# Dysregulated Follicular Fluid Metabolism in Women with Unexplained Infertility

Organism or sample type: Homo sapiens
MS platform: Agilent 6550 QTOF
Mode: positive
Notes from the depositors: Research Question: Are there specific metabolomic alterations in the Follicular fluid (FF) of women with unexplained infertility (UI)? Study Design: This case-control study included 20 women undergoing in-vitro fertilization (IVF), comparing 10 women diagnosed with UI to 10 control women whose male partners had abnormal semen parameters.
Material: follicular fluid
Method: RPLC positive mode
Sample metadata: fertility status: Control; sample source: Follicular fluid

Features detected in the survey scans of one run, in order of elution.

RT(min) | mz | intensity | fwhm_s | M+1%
8.36 | 448.2888 | 6.1e3 | 19 | -
8.36 | 305.2449 | 5.9e3 | 32 | -
8.36 | 540.3607 | 5.8e3 | 25 | -
8.36 | 366.2982 | 5.7e3 | 32 | -
8.36 | 341.2656 | 4.5e3 | 22 | -
8.36 | 214.2151 | 4.5e3 | 29 | -
8.36 | 259.2034 | 4.4e3 | 46 | -
8.36 | 528.4046 | 4.0e3 | 26 | -
8.36 | 212.2359 | 4.0e3 | 22 | -
8.36 | 536.4621 | 3.6e3 | 15 | -
8.36 | 444.3396 | 3.6e3 | 37 | -
8.36 | 528.3644 | 3.4e3 | 25 | -
8.36 | 330.2974 | 3.4e3 | 78 | -
8.36 | 401.3006 | 3.2e3 | 22 | -
8.36 | 501.3869 | 3.0e3 | 15 | -
8.36 | 319.2808 | 2.7e3 | 18 | -
8.36 | 354.2973 | 2.6e3 | 36 | -
8.36 | 293.2433 | 2.5e3 | 49 | -
8.36 | 388.3382 | 2.5e3 | 36 | -
8.36 | 231.2089 | 2.4e3 | 22 | -
8.36 | 409.3036 | 2.1e3 | 16 | -
8.36 | 267.2283 | 2.1e3 | 52 | -
8.41 | 344.3130 | 1.0e4 | 29 | -
8.41 | 423.3572 | 1.0e4 | 32 | -
8.41 | 540.3029 | 1.0e4 | 26 | 34
8.41 | 564.3019 | 9.4e3 | 26 | 31
8.41 | 524.4628 | 9.0e3 | 18 | 32
8.41 | 281.2444 | 7.9e3 | 36 | 24
8.41 | 364.3389 | 5.8e3 | 22 | -
8.41 | 457.2282 | 5.3e3 | 32 | -
8.41 | 490.4205 | 4.2e3 | 18 | -
8.41 | 566.2709 | 4.0e3 | 22 | -
8.41 | 515.3546 | 3.9e3 | 25 | -
8.41 | 368.3114 | 3.9e3 | 29 | -
8.41 | 534.3126 | 3.7e3 | 59 | -
8.41 | 311.2535 | 3.6e3 | 42 | -
8.41 | 583.2511 | 3.3e3 | 39 | -
8.41 | 266.6376 | 3.1e3 | 15 | -
8.41 | 344.2205 | 2.7e3 | 32 | -
8.41 | 568.2447 | 2.7e3 | 15 | -
8.41 | 511.3815 | 2.5e3 | 18 | -
8.41 | 355.2812 | 2.5e3 | 25 | -
8.41 | 253.2509 | 2.4e3 | 29 | -
8.41 | 366.2625 | 2.1e3 | 19 | -
8.41 | 465.2578 | 2.1e3 | 16 | -
8.46 | 363.3042 | 8.2e3 | 65 | 27
8.46 | 476.3092 | 7.8e3 | 29 | 29
8.46 | 500.2737 | 7.2e3 | 22 | -
8.46 | 242.2822 | 6.7e3 | 69 | -
8.46 | 532.3822 | 6.4e3 | 25 | -
8.46 | 524.2718 | 6.2e3 | 22 | -
8.46 | 386.3233 | 5.5e3 | 29 | -
8.46 | 323.2541 | 5.0e3 | 29 | -
8.46 | 254.2462 | 4.6e3 | 35 | -
8.46 | 283.2594 | 4.3e3 | 39 | -
8.46 | 402.3407 | 4.0e3 | 19 | -
8.46 | 532.2794 | 3.8e3 | 16 | -
8.46 | 538.3402 | 3.2e3 | 22 | -
8.46 | 481.3597 | 3.0e3 | 16 | -
8.46 | 287.2326 | 3.0e3 | 49 | -
8.46 | 506.3197 | 2.9e3 | 22 | -
8.46 | 385.2869 | 2.9e3 | 16 | -
8.46 | 409.3416 | 2.9e3 | 19 | -
8.46 | 537.3363 | 2.7e3 | 19 | -
8.46 | 427.3528 | 2.7e3 | 19 | -
8.46 | 533.3763 | 2.6e3 | 16 | -
8.46 | 307.2596 | 2.4e3 | 29 | -
8.46 | 463.2999 | 2.3e3 | 16 | -
8.46 | 445.3632 | 2.1e3 | 16 | -
8.46 | 425.2998 | 2.0e3 | 22 | -
8.46 | 369.3122 | 1.9e3 | 26 | -
8.51 | 600.2752 | 1.0e4 | 16 | 32
8.51 | 324.2871 | 7.8e3 | 22 | -
8.51 | 242.2459 | 6.7e3 | 39 | -
8.51 | 365.3173 | 6.5e3 | 53 | -
8.51 | 337.2717 | 5.8e3 | 29 | -
8.51 | 348.2869 | 4.9e3 | 42 | -
8.51 | 594.2583 | 4.7e3 | 16 | -
8.51 | 408.3645 | 4.6e3 | 19 | -
8.51 | 624.2745 | 3.9e3 | 13 | -
8.51 | 265.2502 | 3.3e3 | 16 | -
8.51 | 487.3238 | 3.2e3 | 22 | -
8.51 | 378.3546 | 3.0e3 | 13 | -
8.51 | 465.3341 | 2.9e3 | 19 | -
8.51 | 300.2865 | 2.8e3 | 49 | -
8.51 | 485.3402 | 2.8e3 | 17 | -
8.51 | 486.3709 | 2.8e3 | 16 | -
8.51 | 560.4085 | 2.6e3 | 19 | -
8.51 | 300.3233 | 2.5e3 | 22 | -
8.51 | 572.4312 | 2.5e3 | 19 | -
8.51 | 578.2759 | 2.5e3 | 17 | -
8.51 | 618.2572 | 2.4e3 | 13 | -
8.51 | 580.2837 | 2.3e3 | 13 | -
8.57 | 987.6333 | 9.5e3 | 16 | 52
8.57 | 558.2910 | 9.4e3 | 20 | 36
8.57 | 279.6451 | 9.3e3 | 24 | -
8.57 | 539.3104 | 9.3e3 | 21 | 54
8.57 | 576.4051 | 7.3e3 | 27 | 35
8.57 | 227.1986 | 6.8e3 | 37 | -
8.57 | 483.2450 | 6.5e3 | 20 | 33
8.57 | 551.3102 | 6.2e3 | 17 | 47
8.57 | 576.2738 | 4.7e3 | 17 | -
8.57 | 582.2900 | 3.8e3 | 17 | -
8.57 | 464.3091 | 3.5e3 | 23 | -
8.57 | 975.6320 | 3.3e3 | 17 | -
8.57 | 452.3899 | 3.3e3 | 21 | -
8.57 | 559.3788 | 3.2e3 | 20 | -
8.57 | 811.4756 | 3.1e3 | 14 | -
8.57 | 407.3309 | 3.0e3 | 20 | -
8.57 | 476.2719 | 3.0e3 | 49 | -
8.57 | 581.3608 | 2.6e3 | 17 | -
8.57 | 507.2444 | 2.5e3 | 17 | -
8.57 | 995.6015 | 2.1e3 | 14 | -
8.62 | 590.3166 | 9.4e3 | 21 | 34
8.62 | 798.9728 | 5.8e3 | 18 | 83
8.62 | 786.9729 | 5.8e3 | 22 | 101
8.62 | 997.6181 | 5.5e3 | 21 | -
8.62 | 963.6336 | 5.3e3 | 18 | 50
8.62 | 526.3898 | 5.1e3 | 25 | -
8.62 | 564.3412 | 5.1e3 | 17 | -
8.62 | 291.6453 | 4.0e3 | 21 | -
8.62 | 251.0449 | 3.3e3 | 14 | -
8.62 | 973.6173 | 3.3e3 | 15 | -
8.62 | 603.4052 | 3.0e3 | 14 | -
8.62 | 536.3463 | 2.8e3 | 28 | -
8.62 | 510.3943 | 2.3e3 | 20 | -
8.62 | 604.4328 | 2.2e3 | 18 | -
8.67 | 620.4311 | 5.4e3 | 28 | 41
8.67 | 774.9734 | 5.3e3 | 22 | 104
8.67 | 527.8106 | 5.3e3 | 25 | -
8.67 | 531.3417 | 3.5e3 | 25 | -
8.67 | 554.4202 | 2.9e3 | 22 | -
8.67 | 553.3896 | 2.7e3 | 18 | -
8.67 | 436.2794 | 2.5e3 | 15 | -
8.67 | 530.3987 | 2.3e3 | 18 | -
8.74 | 570.4153 | 6.2e3 | 22 | 29
8.74 | 124.9991 | 4.0e3 | 48 | -
8.74 | 598.4466 | 2.8e3 | 19 | -
8.74 | 575.3710 | 2.8e3 | 22 | -
8.74 | 550.3244 | 2.3e3 | 22 | -
8.74 | 448.3410 | 2.1e3 | 31 | -
8.74 | 648.4595 | 1.8e3 | 15 | -
8.81 | 664.4569 | 4.8e3 | 30 | -
8.81 | 507.3219 | 3.9e3 | 51 | 53
8.81 | 949.6176 | 2.2e3 | 30 | -
8.81 | 613.4131 | 2.0e3 | 39 | -
8.87 | 614.4416 | 4.9e3 | 31 | 36
8.87 | 919.6662 | 3.0e3 | 20 | -
8.87 | 642.4723 | 1.8e3 | 24 | -
8.87 | 574.4257 | 1.7e3 | 16 | -
8.87 | 619.3978 | 1.6e3 | 17 | -
8.87 | 297.1648 | 1.5e3 | 21 | -
8.87 | 419.2523 | 1.3e3 | 26 | -
8.94 | 762.9736 | 9.3e3 | 41 | 74
8.94 | 708.4828 | 3.6e3 | 30 | -
8.94 | 590.4209 | 3.6e3 | 34 | -
8.94 | 512.4101 | 2.6e3 | 35 | -
8.94 | 599.4370 | 2.4e3 | 34 | -
8.94 | 556.4364 | 2.4e3 | 37 | -
8.94 | 618.4505 | 1.8e3 | 16 | -
8.94 | 541.3468 | 1.4e3 | 34 | -
9.02 | 658.4683 | 4.0e3 | 30 | -
9.02 | 755.4864 | 1.6e3 | 26 | -
9.07 | 634.4468 | 4.1e3 | 31 | -
9.07 | 895.6666 | 3.2e3 | 27 | 62
9.07 | 702.4943 | 2.9e3 | 25 | -
9.07 | 752.5084 | 2.8e3 | 22 | -
9.07 | 600.4596 | 2.5e3 | 41 | -
9.07 | 171.1362 | 1.5e3 | 23 | -
9.14 | 438.2947 | 4.5e3 | 39 | -
9.14 | 763.9762 | 3.6e3 | 39 | -
9.14 | 796.5324 | 1.8e3 | 29 | -
9.18 | 775.9813 | 5.7e3 | 28 | 80
9.18 | 407.7642 | 2.8e3 | 17 | -
9.18 | 998.6520 | 2.8e3 | 40 | -
9.18 | 754.9841 | 2.1e3 | 39 | -
9.18 | 644.4880 | 1.7e3 | 21 | -
9.18 | 661.4465 | 1.6e3 | 13 | -
9.25 | 921.6820 | 5.0e3 | 23 | 61
9.25 | 722.4981 | 4.2e3 | 29 | 43
9.25 | 679.4749 | 1.7e3 | 20 | -
9.25 | 746.5191 | 1.6e3 | 13 | -
9.32 | 534.2912 | 1.2e4 | 56 | 35
9.32 | 528.3213 | 9.6e3 | 28 | 56
9.32 | 313.2709 | 9.5e3 | 67 | 25
9.32 | 263.2348 | 8.2e3 | 34 | -
9.32 | 540.3439 | 5.5e3 | 50 | -
9.32 | 412.3183 | 5.3e3 | 51 | -
9.32 | 353.3177 | 5.1e3 | 29 | -
9.32 | 281.2445 | 5.0e3 | 27 | -
9.32 | 245.2245 | 4.8e3 | 34 | -
9.32 | 280.6531 | 4.2e3 | 29 | -
9.32 | 349.2710 | 4.1e3 | 34 | -
9.32 | 258.1081 | 3.2e3 | 60 | -
9.32 | 541.3342 | 2.6e3 | 16 | -
9.32 | 788.9876 | 2.5e3 | 16 | -
9.32 | 614.4733 | 1.9e3 | 22 | -
9.32 | 441.3133 | 1.9e3 | 22 | -
9.36 | 339.2860 | 9.2e3 | 27 | 36
9.36 | 240.2663 | 9.1e3 | 26 | 17
